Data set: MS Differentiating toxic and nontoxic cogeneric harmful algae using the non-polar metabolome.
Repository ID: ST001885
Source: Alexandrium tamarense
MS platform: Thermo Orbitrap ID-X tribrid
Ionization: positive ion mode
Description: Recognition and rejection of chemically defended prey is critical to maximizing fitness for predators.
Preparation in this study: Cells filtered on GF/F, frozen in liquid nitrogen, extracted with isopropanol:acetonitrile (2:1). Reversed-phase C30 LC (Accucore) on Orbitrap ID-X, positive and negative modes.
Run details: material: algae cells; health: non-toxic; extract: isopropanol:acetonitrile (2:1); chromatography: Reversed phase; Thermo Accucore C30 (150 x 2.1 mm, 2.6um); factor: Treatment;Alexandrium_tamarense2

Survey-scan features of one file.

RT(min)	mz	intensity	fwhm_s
1.41	396.311	7.3e5	6
1.42	349.237	1.2e6	2
1.42	556.348	1.2e6	4
1.43	372.311	2.7e6	7
1.43	358.295	2.1e6	7
1.43	533.272	1.8e6	3
1.43	414.358	9.8e5	8
1.43	277.216	8.1e5	4
1.45	498.379	7.5e5	29
1.46	586.416	1.9e6	3
1.46	630.442	1.2e6	3
1.46	528.389	9.0e5	34
1.46	674.469	8.4e5	3
1.47	542.390	2.2e6	3
1.47	486.379	1.3e6	11
1.47	484.363	9.7e5	30
1.47	500.395	8.3e5	20
1.48	498.364	1.9e6	4
1.48	458.384	8.6e5	13
1.49	454.337	1.1e6	3
1.49	410.290	8.4e5	3
1.50	718.401	2.2e6	3
1.50	472.363	1.7e6	13
1.50	512.395	1.1e6	12
1.50	558.400	7.7e5	34
1.50	410.311	7.5e5	3
1.51	484.400	8.2e5	22
1.52	502.337	6.1e6	3
1.52	536.358	5.7e6	4
1.52	398.326	3.0e6	8
1.52	479.261	2.2e6	3
1.52	332.331	8.1e5	3
1.52	474.306	5.4e6	3
1.52	342.300	3.1e6	4
1.52	335.258	2.0e6	3
1.52	544.384	1.1e6	30
1.53	355.284	2.6e6	3
1.53	297.242	1.9e6	4
1.53	388.212	1.0e6	4
1.54	400.342	6.3e6	5
1.54	351.253	2.5e6	3
1.54	512.358	1.8e6	4
1.54	535.288	1.8e6	3
1.54	558.364	1.3e6	4
1.54	442.389	1.2e6	7
1.54	428.373	1.0e6	14
1.55	386.326	2.3e6	6
1.55	354.277	1.2e6	3
1.56	267.172	3.6e6	3
1.57	400.306	2.0e6	4
1.57	374.342	9.7e5	3
1.57	484.325	7.7e5	3
1.58	367.284	7.7e5	7
1.59	426.358	1.5e6	5
1.59	353.269	1.1e6	8
1.59	514.410	8.3e5	14
1.59	468.405	8.0e5	5
1.60	332.331	2.9e6	3
1.60	416.337	1.3e6	4
1.60	454.389	1.2e6	4
1.60	440.373	1.1e6	9
1.60	556.421	7.4e5	15
1.61	316.321	2.5e6	3
1.61	384.275	2.2e6	5
1.61	456.368	2.0e6	8
1.61	468.368	1.3e6	4
1.61	692.416	1.0e6	3
1.61	430.353	8.8e5	15
1.62	412.306	4.9e6	3
1.62	454.353	2.2e6	3
1.63	389.230	7.5e5	3
1.64	249.185	2.0e6	3
1.64	414.321	2.0e6	3
1.64	363.214	5.0e6	4
1.64	295.190	2.1e6	3
1.64	500.371	2.1e6	3
1.64	385.270	1.7e6	3
1.64	356.316	1.4e6	4
1.64	703.439	1.1e6	3
1.64	680.379	8.1e5	4
1.65	486.355	3.2e6	3
1.65	444.308	1.7e6	3
1.65	311.258	1.4e6	7
1.67	476.358	3.7e6	3
1.67	301.141	1.4e6	3
1.68	279.159	5.3e6	3
1.68	205.086	1.8e6	3
1.69	704.515	1.1e6	3
1.70	616.463	4.6e6	3
1.70	660.489	2.3e6	3
1.71	374.342	8.1e5	3
1.72	1123.740	3.2e6	2
1.72	1145.722	1.6e6	2
1.72	337.274	1.3e6	6
1.72	533.366	7.5e5	3
1.73	556.348	2.7e6	3
1.73	489.340	1.4e6	3
1.74	512.416	1.6e6	4
1.75	468.389	5.5e6	4
1.75	445.314	3.2e6	4
1.75	354.264	2.5e6	3
1.75	423.332	2.0e6	3
1.75	422.384	2.5e6	3
1.75	466.410	1.2e6	3
1.75	713.282	7.7e5	4
1.76	357.261	6.0e6	3
1.76	308.280	5.2e6	3
1.76	520.384	2.3e6	3
1.77	313.235	1.7e6	3
1.77	512.395	7.4e5	15
1.78	708.411	9.0e5	6
1.79	692.416	1.8e6	7
1.79	664.384	1.7e6	11
1.80	384.347	3.9e6	4
1.80	339.289	3.7e6	3
1.80	476.358	2.7e6	3
1.80	386.326	1.9e6	7
1.80	486.415	1.3e6	5
1.80	482.332	9.3e5	3
1.81	426.394	2.9e6	4
1.81	440.410	1.8e6	4
1.81	472.363	1.1e6	10
1.81	680.379	1.0e6	7
1.82	790.552	1.6e6	3
1.82	544.363	1.1e6	3
1.83	746.526	3.3e6	3
1.84	702.500	5.6e6	3
1.84	414.358	2.6e6	5
1.84	456.405	1.2e6	12
1.84	458.384	9.2e5	15
1.85	564.389	2.1e6	4
1.85	448.291	2.0e6	3
1.85	291.232	7.7e5	4
1.86	403.233	1.5e6	3
1.86	669.340	7.6e5	8
1.86	391.282	7.3e5	4
1.86	731.467	1.9e6	3
1.86	574.326	1.2e6	4
1.86	373.235	1.2e6	3
1.86	619.403	1.0e6	3
1.86	500.395	9.7e5	16
1.86	749.477	9.0e5	2
1.86	726.512	8.5e5	3
1.87	531.350	3.0e6	3
1.87	575.377	2.1e6	3
1.87	351.253	1.3e6	3
1.87	766.531	1.1e6	4
1.87	528.426	1.0e6	15
1.87	554.426	8.2e5	3
1.87	412.379	8.2e5	3
1.87	810.557	7.6e5	3
1.88	370.332	1.9e6	4
1.88	325.274	1.9e6	4
1.88	486.379	1.0e6	15
1.89	482.369	6.3e6	3
1.89	307.227	3.6e6	3
1.89	487.324	2.0e6	3
1.89	512.356	1.4e6	3
1.89	352.285	1.2e6	3
1.89	275.201	8.8e5	4
1.89	510.400	8.7e5	3
1.90	438.343	5.3e6	4
1.90	641.188	4.8e6	3
1.90	443.298	2.5e6	3
1.90	394.316	2.3e6	6
1.90	678.479	2.3e6	3
1.90	722.505	1.6e6	4
1.90	534.400	1.5e6	3
1.90	422.348	1.5e6	3
1.90	466.374	1.4e6	4
1.90	514.410	1.1e6	17
1.90	701.246	9.7e5	3
1.91	634.453	2.2e6	4
1.91	297.242	2.2e6	3
1.91	279.232	1.5e6	3
1.91	399.272	1.5e6	3
1.91	825.557	1.2e6	4
1.91	319.224	1.1e6	3
1.91	377.290	1.1e6	3
1.91	227.201	8.8e5	3
1.91	381.300	8.8e5	4
1.91	355.284	8.6e5	10
1.91	582.364	7.9e5	3
1.92	426.358	1.2e6	5
1.92	342.300	9.6e5	3
1.93	702.442	3.5e6	3
1.93	590.426	2.3e6	4
1.93	730.474	1.4e6	3
1.93	482.420	9.2e5	7
1.93	707.398	8.3e5	4
1.93	666.220	7.5e5	4
1.94	360.362	4.9e6	3
1.94	607.183	4.5e6	4
1.94	397.331	2.1e6	6
1.94	546.400	2.0e6	4
1.94	685.251	2.0e6	4
1.94	391.263	1.7e6	3
1.94	581.399	1.6e6	4
1.94	625.193	1.3e6	4
1.94	468.405	1.1e6	7
1.94	484.400	1.1e6	15
1.94	440.373	9.5e5	7
1.94	510.452	8.0e5	4
1.95	502.374	1.7e6	3
1.95	458.348	1.0e6	4
1.95	642.220	7.9e5	4
1.96	442.389	4.2e6	5
1.96	428.373	1.9e6	4
1.96	484.436	1.3e6	4
1.96	341.247	8.0e5	6
1.96	496.436	7.6e5	5
1.96	556.457	7.6e5	14
1.97	456.368	4.1e6	3
1.97	470.384	3.2e6	3
1.97	400.342	2.6e6	6
1.97	365.269	1.3e6	3
1.97	470.420	1.1e6	4
1.97	419.313	8.0e5	4
1.97	570.436	7.9e5	15
1.97	542.442	7.4e5	15
1.98	337.237	2.2e6	3
1.98	369.264	2.2e6	3
1.98	325.358	1.8e6	3
1.98	386.290	1.5e6	3
1.98	498.415	1.3e6	7
1.98	384.347	1.3e6	3
1.98	472.400	8.4e5	10
1.98	526.447	8.4e5	15
1.98	357.242	9.8e5	4
1.99	590.390	8.9e5	3
2.00	840.477	1.5e6	3
2.01	1001.722	2.6e6	3
2.02	570.358	1.7e6	3
2.02	571.342	1.0e6	3
2.02	614.484	8.2e5	4
2.02	658.510	7.4e5	4
2.03	1278.745	6.4e6	3
2.03	648.891	5.8e6	3
2.03	535.321	3.1e6	3
2.03	630.379	1.7e6	4
2.03	613.389	1.1e6	3
2.03	173.448	1.1e6	4
2.03	1279.246	1.0e6	2
2.03	615.359	9.6e5	6
2.03	517.310	8.7e5	3
2.03	776.573	7.7e5	3
2.04	574.395	1.2e6	8
2.04	526.431	1.1e6	4
2.04	732.547	9.7e5	2
2.05	311.294	2.6e6	4
2.05	1306.777	8.3e5	3
2.05	570.458	8.3e5	6
2.05	966.045	8.0e5	3
2.06	688.521	1.1e6	3
2.07	353.389	5.4e6	3
2.07	644.495	1.5e6	3
2.08	600.468	1.6e6	3
2.08	588.411	1.3e6	4
2.08	309.242	1.1e6	6
2.08	438.379	7.6e5	5
2.09	516.389	2.6e6	4
2.09	556.442	2.2e6	3
2.09	391.263	2.0e6	3
2.09	512.431	1.4e6	7
2.09	484.400	1.3e6	8
2.09	607.183	1.1e6	4
2.09	656.235	1.0e6	3
2.09	482.405	8.4e5	6
2.09	570.436	8.4e5	15
2.09	554.478	8.2e5	3
2.09	512.416	2.3e6	3
2.09	472.363	2.0e6	4
2.09	587.321	1.7e6	3
2.09	414.358	1.2e6	7
2.09	671.272	8.7e5	3
2.09	454.389	7.8e5	13
2.10	285.290	4.8e6	3
2.10	641.188	4.5e6	3
2.10	379.321	1.3e6	6
2.10	702.479	1.3e6	3
2.10	532.384	1.3e6	3
2.10	489.355	9.4e5	5
2.10	369.300	9.1e5	6
2.10	657.363	8.2e5	3
2.11	701.246	4.8e6	3
2.11	635.466	3.3e6	2
2.11	630.511	2.1e6	2
2.11	626.426	2.0e6	4
2.11	653.477	1.8e6	2
2.11	391.282	1.5e6	4
2.11	473.345	1.4e6	3
2.11	640.180	1.4e6	3
2.11	648.522	1.4e6	2
2.11	517.371	9.8e5	2
2.11	519.366	9.1e5	3
2.11	663.170	8.5e5	3
2.11	467.373	8.0e5	10
2.11	533.381	7.6e5	8
2.11	433.274	7.5e5	4
2.12	735.498	3.6e6	4
2.12	730.543	2.2e6	2
2.12	468.389	1.8e6	4
2.12	429.319	1.5e6	3
2.12	734.502	1.2e6	2
2.12	463.339	8.7e5	5
2.12	547.397	8.1e5	6
2.12	753.509	7.5e5	3
2.13	424.363	2.1e6	3
2.13	468.441	1.6e6	3
2.13	774.515	1.6e6	3
2.13	426.394	1.2e6	3
2.13	398.363	1.1e6	7
2.13	618.379	1.1e6	2
2.13	482.457	9.9e5	5
2.13	405.298	9.9e5	6
2.13	774.557	8.9e5	2
2.13	385.292	8.0e5	2
2.14	835.529	4.1e6	3
2.14	381.336	3.8e6	3
2.14	730.531	1.4e6	3
2.14	930.578	1.1e6	2
2.14	531.274	1.0e6	3
2.14	446.307	1.0e6	4
2.14	542.442	9.8e5	13
2.14	380.337	9.5e5	2
2.14	548.301	8.6e5	3
2.14	834.533	7.9e5	3
2.14	748.553	7.8e5	3
2.15	830.574	2.2e6	4
2.15	870.573	1.5e6	3
2.15	848.585	1.5e6	4
2.16	686.505	2.2e6	3
2.16	1055.622	2.1e6	3
2.16	311.237	1.8e6	5
2.16	353.305	1.5e6	6
2.16	630.379	1.4e6	3
2.16	571.342	1.3e6	3
2.16	853.540	1.2e6	3
2.16	480.787	1.2e6	4
2.16	1283.701	1.1e6	2
2.16	755.521	1.1e6	3
2.16	481.786	1.0e6	3
2.16	409.331	1.0e6	5
2.16	842.541	8.8e5	3
2.16	595.342	8.1e5	3
2.16	181.122	7.8e5	4
2.16	590.351	7.3e5	3
2.17	642.479	4.0e6	3
2.17	535.321	1.6e6	3
2.17	1284.688	1.3e6	2
2.17	880.509	9.0e5	4
2.17	647.434	8.3e5	2
2.17	704.452	7.4e5	4
2.17	675.401	7.3e5	4
2.18	598.453	5.6e6	3
2.18	732.484	4.4e6	4
2.18	637.306	3.7e6	2
2.18	411.347	1.3e6	9
2.18	504.390	1.1e6	4
2.18	642.458	9.6e5	3
2.18	612.483	9.6e5	12
2.18	488.794	8.3e5	3
2.18	433.329	8.1e5	7
2.18	399.395	7.8e5	3
2.18	538.810	7.4e5	2
2.19	656.452	5.5e6	3
2.19	554.426	5.4e6	3
2.19	738.426	5.3e6	3
2.19	980.558	4.2e6	4
2.19	353.389	2.4e6	4
2.19	603.408	1.2e6	3
2.19	383.316	1.1e6	9
2.19	559.382	1.1e6	3
2.19	528.426	1.1e6	13
2.19	598.468	9.9e5	9
2.19	570.473	9.8e5	23
2.19	453.394	9.4e5	4
2.19	568.457	8.9e5	10
2.19	510.364	8.3e5	3
2.19	572.345	8.3e5	4
2.19	626.499	7.9e5	17
2.19	531.802	7.8e5	4
2.20	556.457	1.0e6	18
2.20	962.547	9.5e5	4
2.20	1217.389	7.8e5	2
2.20	584.416	3.9e6	3
2.20	609.198	2.7e6	3
2.20	510.400	2.6e6	3
2.20	844.557	2.1e6	3
2.20	669.256	2.0e6	4
2.20	758.472	1.9e6	3
2.20	516.390	1.8e6	3
2.20	880.594	1.6e6	5
2.20	279.232	1.0e6	3
2.20	910.604	9.9e5	7
2.20	515.356	9.8e5	3
2.20	614.484	9.3e5	4
2.20	528.462	8.3e5	7
2.21	311.258	5.4e6	3
2.21	868.509	3.2e6	3
